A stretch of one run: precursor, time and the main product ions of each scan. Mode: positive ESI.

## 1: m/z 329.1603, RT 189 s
strong (>30%): 110.0719
medium (5-30%): 294.1636 277.1426 253.0920 213.1322 190.0606 180.0896 165.0819 157.1052 155.0908 153.1472 149.0599 143.1171 137.0874 136.0765 119.0451 113.0719 105.0332

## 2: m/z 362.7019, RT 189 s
strong (>30%): 253.0921 225.0976
medium (5-30%): 352.1607 254.0962 237.0734 236.0657 235.0822 217.0743 208.0717 190.0573 180.0738 166.0594 165.0754 136.0849 110.0712
weak (<5%): 353.1622 306.1577 193.0670

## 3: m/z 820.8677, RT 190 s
strong (>30%): 820.8683 505.2244 418.1915 289.1497 271.1390 232.1275 217.0808 189.0862 175.1068 129.1015
medium (5-30%): 506.2284 318.1291 274.1025 243.1427 172.0712 171.0757 120.0809 118.0861

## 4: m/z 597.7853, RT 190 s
strong (>30%): 430.1898 334.1345 289.1487 175.1076 129.1017 120.0811 118.0874
medium (5-30%): 577.2590 343.1582 283.1347 271.1400 244.1279 232.1288 226.1178 209.0912 198.0852 189.0862 157.0954

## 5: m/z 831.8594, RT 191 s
strong (>30%): 831.8555 217.0797
medium (5-30%): 812.7916 811.8054 787.3666 781.8134 781.3314 734.7162 724.3104 723.8235 459.6749 437.1562 213.0851 191.0941 173.1239 171.0809 129.1050 84.0373

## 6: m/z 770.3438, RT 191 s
strong (>30%): 505.2233 289.1505 232.1276 217.0810 189.0854 175.1071 129.1021
medium (5-30%): 618.3075 418.1934 334.1380 331.1227 328.1138 274.1034 271.1397 199.0708 172.0700 120.0809 118.0857

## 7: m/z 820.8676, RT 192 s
strong (>30%): 820.8684 811.8627 505.2254 418.1928 289.1499 217.0767 189.0854 175.1064
medium (5-30%): 812.3639 388.1453 370.1310 346.1245 283.1018 274.1048 271.1355 232.1310 171.0746 129.1011

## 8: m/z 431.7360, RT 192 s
strong (>30%): 201.1219
medium (5-30%): 381.2148 361.1874 294.1786 242.1126 229.1199 224.1024 214.1184 207.1098 202.1248 183.1110 156.1019 155.0800 147.1144 141.1028 130.0874 129.1000 120.0816

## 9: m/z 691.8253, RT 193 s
strong (>30%): 219.1317 217.0816 207.1114 189.0862 120.0806
medium (5-30%): 509.2349 473.7083 447.1701 346.1235 235.1066 230.1499 220.1342 173.1280 171.0751 154.0484 132.1018 129.1018 102.0539

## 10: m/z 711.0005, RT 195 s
strong (>30%): 709.3183 708.3163 492.2451 461.2012 460.7008 355.1609 240.1325 215.1013 203.0678 187.1067 185.0910 175.1187 169.0977
medium (5-30%): 687.3409 468.2470 356.1625 331.1214 276.1620

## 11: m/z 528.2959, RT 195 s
strong (>30%): 216.0961 105.0650
medium (5-30%): 514.2698 350.2189 322.2214 286.1421 258.1435 254.1593 237.1326 217.0998 199.0697 188.1015 182.0398 181.0604 175.1129 136.0738 129.1031 113.0724

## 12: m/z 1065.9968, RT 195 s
strong (>30%): 1065.9960 921.4022 920.3942 909.4131 908.9120 355.1575
medium (5-30%): 922.3957 909.9186 781.4012 492.2410 482.2595 468.2471 454.2427 314.1676 276.1629 240.1321 215.1010 169.0958

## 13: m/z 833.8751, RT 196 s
strong (>30%): 833.8744 505.2277 473.1855 418.1952 344.1418 289.1497 274.1022 271.1391 243.0958 232.1279 217.0822 215.1013 199.0709 175.1078 129.1024 120.0790
medium (5-30%): 618.3115 172.0720

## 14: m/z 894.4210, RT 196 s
strong (>30%): 894.4198 505.2231 277.1171 249.1208
medium (5-30%): 619.3096 618.3091 606.2805 588.2656 477.2332 459.2241 441.2113 418.1903 390.2007 372.1877 289.1517 274.1026 217.0833 175.1055

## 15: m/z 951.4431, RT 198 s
strong (>30%): 951.4438 505.2230 334.1382 120.0793
medium (5-30%): 933.4348 663.2928 618.3138 534.2500 533.2065 515.1788 506.2240 501.2292 447.2220 418.1934 385.1330 274.1046 244.0875 187.0672

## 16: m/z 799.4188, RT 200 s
strong (>30%): 486.2532
medium (5-30%): 799.4208 668.3276 585.3198 553.3066 487.2592 468.2386 455.2339 454.2285 355.1620 318.1617 314.1696 247.1312 240.1329 215.1015 187.0698 169.0950 141.0999

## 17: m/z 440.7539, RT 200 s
strong (>30%): 439.1697 110.0713
medium (5-30%): 435.2085 409.1951 403.1946 381.1980 334.1719 277.1420 272.1361 253.0904 225.1726 143.1143
weak (<5%): 369.6846 212.0977 140.0759 136.0737 111.0758 86.0971

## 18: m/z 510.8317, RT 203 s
strong (>30%): 470.3057 353.2213 325.2245 272.1721 255.1432 254.1479 199.1411 197.1249 171.1483 155.0811
medium (5-30%): 452.2903 354.2125 296.1941 256.1668 226.1546 175.1169 169.1315 127.0878

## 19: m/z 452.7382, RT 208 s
strong (>30%): 263.1395 237.1317 209.1385
medium (5-30%): 440.2313 409.2369 408.2309 380.2378 302.1506 274.1602 264.1465 252.1317 207.1104 205.0918 195.1141 177.1008 155.0800 120.0779 112.0866

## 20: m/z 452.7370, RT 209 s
strong (>30%): 408.2345 263.1374 237.1355 195.1121 120.0796
medium (5-30%): 380.2383 371.2050 361.1880 316.1785 274.1565 264.1424 254.1594 209.1391 192.1117 167.1166 157.1015 140.0797 112.0873

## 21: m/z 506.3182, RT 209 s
strong (>30%): 426.2787 226.1161 204.1322 129.1018
medium (5-30%): 506.3188 471.2966 454.2819 244.1336 227.1077 225.1288 216.1307 213.0847 209.0908 199.1143 185.0942 173.0931 171.0934 130.1038

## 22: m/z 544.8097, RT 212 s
strong (>30%): 215.1381 187.1427
medium (5-30%): 446.2647 411.2334 346.1750 300.1198 271.1744 268.1637 255.1452 216.1418 197.1245 188.1460 184.1497 183.1512 175.1161 169.1319 157.1004 156.0773

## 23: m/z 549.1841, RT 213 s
strong (>30%): 549.1838
medium (5-30%): 513.2068
weak (<5%): 515.2130 514.2087 477.2369 433.2146 372.2299 355.0763 331.1701 287.1503 275.0967 270.2539 187.1419 169.0508 135.1143 129.1026 102.0538 86.0968

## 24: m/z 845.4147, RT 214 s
strong (>30%): 845.4172 714.3182 584.2105 399.1993 316.1281 286.1127 159.0908
medium (5-30%): 828.3990 697.2944 669.2938 601.2399 556.2134 539.1945 430.1720 413.1420 368.1225 288.1347 172.0717

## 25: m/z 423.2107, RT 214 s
strong (>30%): 216.0992 170.0582 159.0891 130.0646
medium (5-30%): 413.1519 355.1985 335.0957 299.1046 288.1362 286.1139 254.0802 243.1121 211.0822 183.1151 182.0564 172.0671 144.0703 132.1033

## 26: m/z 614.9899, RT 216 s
strong (>30%): 532.2661 288.2000 175.1184
medium (5-30%): 428.2061 383.1883 316.1331 315.1311 289.2025 271.1762 244.0950 226.0787 201.1218 187.1426 186.0838 169.0582 141.0672 129.1026 101.0699

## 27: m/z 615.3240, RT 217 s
strong (>30%): 532.2736 288.2019 175.1170
medium (5-30%): 533.2680 403.2287 315.1263 298.1057 289.2069 244.0916 226.0818 186.0844 183.1159 169.0596 159.0936 158.0945 141.0638 129.1028 84.0812

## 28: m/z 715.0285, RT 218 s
strong (>30%): 329.1823 216.0972
medium (5-30%): 695.3680 694.8501 664.3129 581.8061 434.2333 413.1776 371.1941 329.1411 242.1592 227.1009 225.1251 197.1256 181.0623 159.0902 105.0639 86.0965

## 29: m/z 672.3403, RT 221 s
strong (>30%): 216.0969
medium (5-30%): 631.3235 371.1960 329.1798 329.1446 324.1545 306.1568 284.1576 258.1093 242.1497 227.0997 199.0682 188.1003 181.0597 175.1179 159.0911 129.1019 105.0651

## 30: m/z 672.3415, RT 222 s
strong (>30%): 306.1613 216.0967 105.0658
medium (5-30%): 631.3225 371.1898 324.1592 242.1489 241.0824 227.1022 217.0981 199.0718 197.1266 188.1002 181.0581 169.0960 164.0342 159.0902 129.1027

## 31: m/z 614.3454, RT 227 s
strong (>30%): 199.1797 159.0910
medium (5-30%): 573.3477 572.3474 501.2600 288.2023 288.1339 286.1125 272.1750 227.1746 216.1021 175.1196 172.0718 170.0600 160.0944 132.0807 130.0657 86.0969

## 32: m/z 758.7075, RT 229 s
strong (>30%): 216.0963
medium (5-30%): 638.3284 565.2600 371.1927 355.0412 329.1802 329.1446 324.1535 258.1069 242.1488 217.0988 199.0721 188.1032 181.0600 159.0897 129.1005 105.0664
weak (<5%): 298.1558

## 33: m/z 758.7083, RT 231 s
strong (>30%): 242.1479 216.0978
medium (5-30%): 694.3080 586.2823 407.1909 333.0565 329.1818 329.1445 324.1538 258.1055 225.1217 199.0694 198.1319 181.0591 159.0935 141.0997 129.1014 105.0647

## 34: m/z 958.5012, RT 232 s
strong (>30%): 958.4968 159.0908
medium (5-30%): 827.4054 811.3701 810.3778 714.3215 697.3022 659.3315 542.3034 510.2268 429.2103 413.2512 399.2008 352.1607 316.1285 300.1716 286.1110 272.1783

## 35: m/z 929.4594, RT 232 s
strong (>30%): 929.4626 657.3193 216.0966
medium (5-30%): 692.3658 658.3236 639.3212 638.3263 586.2861 457.2384 380.1511 371.1914 329.1808 329.1448 324.1550 261.0884 258.1084 242.1489 217.0994

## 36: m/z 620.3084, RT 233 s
strong (>30%): 540.0059 477.9892
medium (5-30%): 558.0166 541.0103 475.9918 457.9830 455.9888 415.9753 413.9777 393.9702 351.9591 331.9525 289.9429
weak (<5%): 395.9705 353.9531 329.9552 269.9337 245.9363

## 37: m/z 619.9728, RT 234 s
strong (>30%): 558.0167 540.0056
medium (5-30%): 541.0071 477.9883 475.9915 455.9865 415.9717 413.9758 393.9698 351.9594 331.9536
weak (<5%): 457.9860 395.9627 333.9493 311.9434 289.9434 287.9472 269.9353

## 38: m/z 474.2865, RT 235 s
strong (>30%): 438.2398 120.0803
medium (5-30%): 465.2847 439.2464 327.2166 312.1982 282.1454 254.1499 253.1647 186.0849 185.1048 171.1156 168.0803 132.1030 112.0882 103.0531 86.0936 84.0452

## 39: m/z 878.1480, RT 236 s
strong (>30%): 878.1573 785.5027 769.7664 769.4296 769.0948 768.7589 576.3535 575.3508 411.1943 294.1792 283.1379 272.1729 215.1035
medium (5-30%): 806.7881 786.4815 770.0925 619.8358 187.1069

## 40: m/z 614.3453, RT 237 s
strong (>30%): 569.3556 548.7973 541.3586 383.2741 355.2803 270.1925 225.1693 159.0908
medium (5-30%): 570.3550 549.3001 286.1125 253.1644 245.1855 240.1332 172.0700 157.1077 130.0651 86.0985

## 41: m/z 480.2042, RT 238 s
strong (>30%): 209.1163 173.0953 135.0796
medium (5-30%): 480.2054 417.1728 399.1585 251.1293 223.0756 210.1187 207.0837 191.1056 175.1113 171.0787 161.0957 136.0837 107.0484
weak (<5%): 205.0641 177.0907

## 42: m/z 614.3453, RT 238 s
strong (>30%): 569.3533 541.3581 383.2758 355.2807 270.1912 225.1698 159.0909
medium (5-30%): 570.3554 548.7972 384.2776 335.0983 253.1647 245.1851 242.1963 240.1332 172.0707 130.0641 86.0972

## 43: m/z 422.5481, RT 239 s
strong (>30%): 377.1877 270.1911 242.1925 225.1722 170.0588 159.0901 157.1059 130.0636 112.0857
medium (5-30%): 383.2738 369.6780 368.6797 355.2839 228.0282 189.0222 183.1468 142.0637 113.0928

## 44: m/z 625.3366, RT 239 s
strong (>30%): 623.0308 622.0286
medium (5-30%): 540.0050 477.9903
weak (<5%): 625.3378 558.0166 541.0060 475.9957 455.9850 415.9720 413.9754 393.9708

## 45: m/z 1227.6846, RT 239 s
strong (>30%): 1227.6821
weak (<5%): 1211.6498 1210.6969 1194.7140 1114.6154 964.2692 849.8137 699.4175 664.3076 642.2856 613.1880 494.2097 387.1682 358.1484 306.2157 203.1465 168.0718 126.0847

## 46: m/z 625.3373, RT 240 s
strong (>30%): 623.0304 622.0284
medium (5-30%): 540.0051
weak (<5%): 558.0182 541.0068 477.9868 475.9919 455.9841 413.9759 393.9676

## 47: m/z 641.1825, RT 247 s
strong (>30%): 641.1780 554.2466
medium (5-30%): 622.2070 608.2852 606.2262 605.2071 572.2610 570.2369 569.2303 561.2530 498.1153 480.2011 439.2019 298.1381 217.1194 184.0711 168.0979 147.0756

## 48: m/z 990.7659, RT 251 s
strong (>30%): 990.7585 909.2299 908.9675 908.7133 738.3757 411.1972 328.1837 283.1408 215.1018 187.1067 129.1022
medium (5-30%): 908.4631 607.3195 412.2043 282.1813 172.1081 169.0959 110.0719

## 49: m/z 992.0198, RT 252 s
strong (>30%): 909.2274 908.9728 908.7189 411.1982 283.1394 215.1016 129.1010
medium (5-30%): 990.5079 909.4686 908.4681 760.3939 738.3817 441.2472 328.1821 282.1808 211.1434 172.1061 110.0700

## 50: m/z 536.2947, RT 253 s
strong (>30%): 199.1796 159.0909
medium (5-30%): 316.1288 299.1024 288.1335 286.1153 285.1524 227.1721 226.0802 216.1001 172.0703 170.0590 160.0928 141.1026 132.1008 132.0809 130.0655 86.0980

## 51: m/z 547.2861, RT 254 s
strong (>30%): 439.1872 326.1045 227.1742 199.1812 170.0568 159.0907
medium (5-30%): 522.2280 494.0020 394.1901 280.1044 269.0846 267.1689 252.1585 226.0862 177.0257 132.0833 130.0655 104.1081

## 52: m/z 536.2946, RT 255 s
strong (>30%): 199.1812 159.0916
medium (5-30%): 380.1180 316.1281 288.1239 286.1126 285.1504 284.0953 283.0986 272.1753 269.0847 184.0984 170.0564 160.0913 132.1015 132.0815 130.0677 86.0988

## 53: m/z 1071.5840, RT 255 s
strong (>30%): 1071.5863
medium (5-30%): 1054.5570 940.4963 923.4587 845.4078 828.3880 827.4096 811.3690 714.3374 696.3327 659.3416 656.3425 530.2872 528.2296 399.2078 397.1494 286.1084 159.0894

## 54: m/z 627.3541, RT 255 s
strong (>30%): 624.0298 175.1160
medium (5-30%): 625.0226 542.0153 541.0133 480.0074 470.1668 349.1584 253.1907 225.1923 187.1435 184.0703 158.0897 155.1154 130.0698 120.0829 112.1105 101.0689

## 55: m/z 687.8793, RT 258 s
strong (>30%): 622.3314 530.3448 502.3492 400.2313 304.1762 287.1490 245.1851 172.0713 159.0906 130.0643
medium (5-30%): 622.8301 565.7885 531.3456 508.7711 417.2597 288.1487 286.1133 200.1388

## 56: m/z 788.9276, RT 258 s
strong (>30%): 733.4446 732.4378 723.8774 723.3760 506.2704 286.1125 245.1847 175.1062 159.0894
medium (5-30%): 704.4501 666.8300 658.3314 619.3521 556.2112 430.1671 316.1275 203.1007 172.0708

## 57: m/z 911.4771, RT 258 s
strong (>30%): 911.4724 903.4646 902.9641 846.4352 845.9292 845.4146 789.3829 781.3771 659.3384 430.1939 399.2010 286.1118 285.1554 246.1057 245.1839 228.0988 159.0904 157.0592

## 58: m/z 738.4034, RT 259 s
strong (>30%): 673.3552 672.8555 632.3986 631.3937 405.2244 245.1861 159.0901
medium (5-30%): 616.8159 616.3181 603.3947 518.3066 501.2751 399.1924 388.1992 286.1118 200.1364 130.0629 86.0954

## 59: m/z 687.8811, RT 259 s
strong (>30%): 622.3301 565.7914 531.3426 530.3436 502.3476 400.2335 304.1753 287.1512 245.1835 159.0897 130.0641
medium (5-30%): 679.3638 417.2567 288.1491 226.0791 183.1109 172.0682 86.0974

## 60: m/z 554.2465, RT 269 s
strong (>30%): 554.2499 184.0711
medium (5-30%): 538.2783 537.2287 536.2362 520.2587 518.2030 484.2382 355.0760 337.1196 231.1099 199.1056 184.1818 165.0901 148.0019 120.0824 104.1079 86.0994

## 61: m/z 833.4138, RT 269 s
strong (>30%): 812.4117 426.2369 258.1420 169.0948
medium (5-30%): 813.4202 683.3704 616.3343 554.3317 517.2574 499.2499 481.2453 299.1353 259.1450 234.1231 159.0747 131.0810 129.1015 120.0771

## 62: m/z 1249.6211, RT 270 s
strong (>30%): 1249.6202 616.3341 426.2389 258.1425
medium (5-30%): 730.3724 683.3743 617.3291 554.3298 517.2594 499.2633 489.2751 481.2378 427.2440 404.1813 386.1635 368.1493 317.1461 159.0731

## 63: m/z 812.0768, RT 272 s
strong (>30%): 715.4119 586.3657 549.7501 549.2496 473.2808 384.2355 361.1990 360.1992 277.1174 175.1191 120.0813
medium (5-30%): 716.4175 610.3269 587.3637 550.2500 385.2456 271.1536 201.1216

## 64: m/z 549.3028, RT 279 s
strong (>30%): 184.0721
medium (5-30%): 534.3215 253.1918 225.1951 170.0596 159.0908 104.1058
weak (<5%): 532.2928 516.3170 439.2632 258.1162 237.1152 226.1949 161.0943 130.0618 120.0809 112.1115 86.0998

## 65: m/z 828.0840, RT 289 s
strong (>30%): 812.4124 426.2333 258.1435 120.0819
medium (5-30%): 813.4180 730.3718 683.3685 554.3273 499.2482 368.1546 317.1432 259.1434 246.0905 240.1324 200.1408 169.0952 159.0757 129.0995

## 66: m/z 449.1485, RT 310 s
strong (>30%): 393.0862 337.0239
medium (5-30%): 447.2927 431.2940 394.0874 338.0239 163.0134 151.0154 98.9824
weak (<5%): 433.2819 395.2982 351.1888 333.1725 260.9965 239.0508 149.0634 135.1157 135.0842

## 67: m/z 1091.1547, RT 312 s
strong (>30%): 812.4118 567.2065 426.2344 270.1064 258.1433 120.0802
medium (5-30%): 1039.5392 683.3718 568.2098 554.3264 549.1942 385.1345 359.1716 355.1247 230.1122 213.0860 169.0955 136.0756

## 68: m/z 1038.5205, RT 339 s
strong (>30%): 801.4834 688.3990 565.7492 509.2121 474.2652 361.1804
medium (5-30%): 1017.4151 802.4802 622.3028 587.3569 509.7138 473.6869 258.1434 254.1499 243.1091 184.0711 173.1285 120.0799

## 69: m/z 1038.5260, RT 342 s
strong (>30%): 801.4801 689.4013 688.3980 587.3438 509.2059 474.2645 361.1826
medium (5-30%): 1017.4223 914.5688 802.4849 650.7985 622.2930 566.2509 565.7479 243.1042 242.1486 240.1325 159.0922

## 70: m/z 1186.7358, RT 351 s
strong (>30%): 1017.4092 802.4855 801.4841 688.3976 622.2952 587.3497 565.7521 509.2088 474.2694 361.1815
medium (5-30%): 1130.4908 741.8566 689.3997 588.3461 509.7052 474.1966 473.6911 243.1105

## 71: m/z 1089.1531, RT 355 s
strong (>30%): 812.4144 780.5478 721.4766 597.4842 567.2021 258.1430 120.0794
medium (5-30%): 1039.5374 781.5614 568.2002 554.3253 426.2285 385.1358 355.1227 270.1078 213.0844 136.0747 129.1033

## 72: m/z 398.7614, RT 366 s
strong (>30%): 337.2037 319.1943
medium (5-30%): 379.3267 357.2265 356.2224 355.2157 339.2216 338.2060 331.2158 320.1989 297.2954 296.2934 184.0720 163.0146 124.9998 121.1007 119.0831
weak (<5%): 295.1925

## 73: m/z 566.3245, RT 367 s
strong (>30%): 184.0722
medium (5-30%): 566.3242 185.0741 125.0001 104.1063
weak (<5%): 548.3093 474.2064

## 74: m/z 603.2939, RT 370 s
strong (>30%): 287.2355 269.2256 203.1780 184.0721 171.1142 155.0103 147.1171 145.0999 133.1022 121.1020 98.9852
medium (5-30%): 361.2753 270.2327 245.2240 185.1330 175.1440 119.0854 95.0858

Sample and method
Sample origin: Mus musculus
Mass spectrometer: impact
Method: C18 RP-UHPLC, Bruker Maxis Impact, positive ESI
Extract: methanol-water (1:1)
Material: caecum tissue
Health: colorectal cancer
Project: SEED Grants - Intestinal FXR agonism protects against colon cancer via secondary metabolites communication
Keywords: SEED Grants, Mouse, GNPS, Metabolomics
